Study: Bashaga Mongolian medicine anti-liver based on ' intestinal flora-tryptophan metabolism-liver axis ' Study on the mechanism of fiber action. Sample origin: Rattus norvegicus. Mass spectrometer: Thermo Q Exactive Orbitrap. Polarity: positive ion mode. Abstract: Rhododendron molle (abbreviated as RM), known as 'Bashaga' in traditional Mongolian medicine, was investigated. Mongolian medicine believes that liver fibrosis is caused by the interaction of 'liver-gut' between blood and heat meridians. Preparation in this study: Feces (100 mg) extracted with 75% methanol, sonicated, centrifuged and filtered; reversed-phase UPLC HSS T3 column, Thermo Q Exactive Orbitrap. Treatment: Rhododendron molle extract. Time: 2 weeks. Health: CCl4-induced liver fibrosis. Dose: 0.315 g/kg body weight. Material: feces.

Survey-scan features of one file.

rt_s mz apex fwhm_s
629 167.9863 2.2e5 28
629 112.9671 2.1e5 13
629 409.3816 1.9e5 24
631 336.2893 2.3e6 9
631 465.3339 2.0e6 13
631 470.3349 1.7e6 11
631 471.3438 1.3e6 15
631 446.2644 4.8e5 32
631 142.9912 4.6e5 64
631 344.3157 3.7e5 13
631 443.3884 3.7e5 8
631 437.3404 2.9e5 13
631 166.9908 2.3e5 30
631 528.3169 2.3e5 11
631 288.2168 2.0e5 32
633 440.2893 2.4e6 9
633 431.3523 9.2e5 11
633 441.2613 3.3e5 11
633 684.5617 3.3e5 11
633 221.0120 3.3e5 54
633 188.9786 2.8e5 51
633 208.0208 2.3e5 32
633 728.4047 2.1e5 15
633 195.0091 2.1e5 17
633 573.3169 2.0e5 15
633 301.1254 1.9e5 43
635 113.0170 2.5e6 28
635 109.0228 2.4e6 39
635 309.2421 2.1e6 9
635 393.2991 2.0e6 9
635 109.5220 1.3e6 45
635 111.5193 1.3e6 49
635 390.2998 1.2e6 9
635 112.5200 1.1e6 26
635 303.2317 1.1e6 6
635 141.9586 9.4e5 56
635 540.5347 7.5e5 11
635 152.9950 7.0e5 47
635 130.5333 6.0e5 45
635 110.5206 5.6e5 34
635 180.9898 5.4e5 43
635 374.2248 3.6e5 30
635 399.3622 3.5e5 17
635 181.9882 2.9e5 21
635 200.2209 2.8e5 30
637 469.3287 2.1e6 13
637 397.3464 1.4e6 17
637 223.9884 1.3e6 77
637 372.3469 9.1e5 11
637 449.3717 8.5e5 11
637 427.3889 7.0e5 11
637 352.1775 5.0e5 6
637 134.5300 1.9e5 13
637 489.2304 1.9e5 24
639 356.3157 2.2e6 9
639 177.1274 1.4e6 6
639 441.3365 1.4e6 9
639 463.2814 1.3e6 6
639 191.1065 1.1e6 9
639 122.0967 1.1e6 131
639 457.3306 1.0e6 17
639 425.3049 9.9e5 9
639 140.9957 9.8e5 58
639 497.3238 9.2e5 21
639 378.3341 7.6e5 11
639 130.1548 6.8e5 15
639 591.8876 3.1e5 30
639 558.3843 2.6e5 62
639 100.0143 2.1e5 30
639 385.2923 1.9e5 13
639 111.9687 1.9e5 17
641 311.2577 2.2e6 11
641 313.2734 2.0e6 9
641 589.4099 5.4e5 21
641 205.1225 4.1e5 26
641 569.8748 3.6e5 30
641 299.1464 2.5e5 30
644 405.3514 2.4e6 9
644 361.1668 1.9e6 6
644 217.1951 1.7e6 9
644 333.2397 1.7e6 15
644 573.3332 1.4e6 9
644 531.2737 1.4e6 9
644 476.2894 1.4e6 6
644 399.3255 1.1e6 11
644 391.3203 1.1e6 9
644 359.1668 1.0e6 15
644 354.2998 9.6e5 9
644 723.3871 8.2e5 6
644 306.2788 8.0e5 9
644 175.1483 6.4e5 21
644 365.3201 5.9e5 13
644 537.3948 5.0e5 60
644 475.2852 4.2e5 26
644 159.1169 3.4e5 11
644 119.0858 2.2e5 15
646 411.3258 9.1e5 13
646 287.2366 5.7e5 9
648 394.3313 2.1e6 9
648 423.3257 1.8e6 19
648 424.3325 1.1e6 17
648 451.3180 1.1e6 11
648 439.3573 7.7e5 13
648 433.3297 6.4e5 6
648 567.8994 5.1e5 24
648 395.3673 3.6e5 15
648 443.3133 3.1e5 15
650 495.3445 2.6e6 9
650 523.3717 1.7e6 17
650 545.3836 1.2e6 28
650 381.2044 1.2e6 13
650 485.3238 9.2e5 15
650 473.3622 7.6e5 9
650 629.4743 7.0e5 26
650 503.8358 6.6e5 34
650 547.8623 6.4e5 19
650 481.2927 6.3e5 19
650 631.4539 5.3e5 60
650 465.3337 4.4e5 9
650 559.3981 3.4e5 19
650 412.4147 3.2e5 11
650 224.0115 3.0e5 30
650 571.3803 2.7e5 13
650 384.3338 2.4e5 19
650 598.5766 2.2e5 15
652 501.3580 1.5e6 19
652 439.3191 1.1e6 19
652 433.3676 1.0e6 13
652 525.8491 8.1e5 28
652 495.3081 6.3e5 54
652 513.3372 6.1e5 22
652 499.2820 5.6e5 9
652 778.5295 5.5e5 17
652 371.2402 5.3e5 26
652 421.1941 2.9e5 21
652 945.6100 2.4e5 19
652 611.4644 2.1e5 19
654 282.2790 2.2e6 9
654 455.3151 1.9e6 13
654 189.1638 1.9e6 11
654 354.3728 1.2e6 15
654 471.3453 9.1e5 15
654 331.2629 8.9e5 6
654 177.1638 7.2e5 11
654 281.2473 6.4e5 9
654 734.5040 5.7e5 24
654 463.3172 4.9e5 9
654 111.0669 3.4e5 47
654 257.2263 3.2e5 28
654 205.1951 3.0e5 28
654 492.8450 2.7e5 15
654 183.9886 2.6e5 15
654 695.4334 2.5e5 17
656 205.0170 2.0e6 77
656 339.2893 1.8e6 6
656 339.1625 1.1e6 9
656 527.3551 1.1e6 11
656 401.3414 1.1e6 19
656 138.9954 1.1e6 60
656 940.6557 1.0e6 17
656 313.2734 1.0e6 11
656 646.4517 9.9e5 19
656 633.4695 8.4e5 15
656 602.4266 8.3e5 26
656 690.4771 7.9e5 17
656 449.3715 7.4e5 6
656 203.1796 6.4e5 21
656 376.1932 5.9e5 11
656 193.1588 5.9e5 15
656 587.4256 5.5e5 19
656 565.4093 5.4e5 6
656 735.5041 5.2e5 15
656 482.2921 5.1e5 13
656 607.3808 4.9e5 17
656 611.4256 4.6e5 34
656 123.1170 4.5e5 43
656 651.4072 4.1e5 11
656 629.4384 3.3e5 19
656 901.5842 3.3e5 24
656 573.4506 3.2e5 41
656 517.2904 3.2e5 45
656 984.6819 3.2e5 17
656 295.2267 3.1e5 28
656 573.4116 2.7e5 15
656 243.0838 2.6e5 26
659 479.3121 2.0e6 11
659 543.3977 1.3e6 6
659 896.6294 1.2e6 21
659 163.9906 9.9e5 71
659 663.4222 6.9e5 28
659 473.3447 5.0e5 30
659 169.1223 4.9e5 9
659 514.3231 4.6e5 15
659 507.2312 4.5e5 34
659 465.1648 4.1e5 26
659 228.0074 3.6e5 51
659 482.3245 3.2e5 32
659 378.1936 2.6e5 13
659 459.8094 2.6e5 21
659 427.3030 2.3e5 15
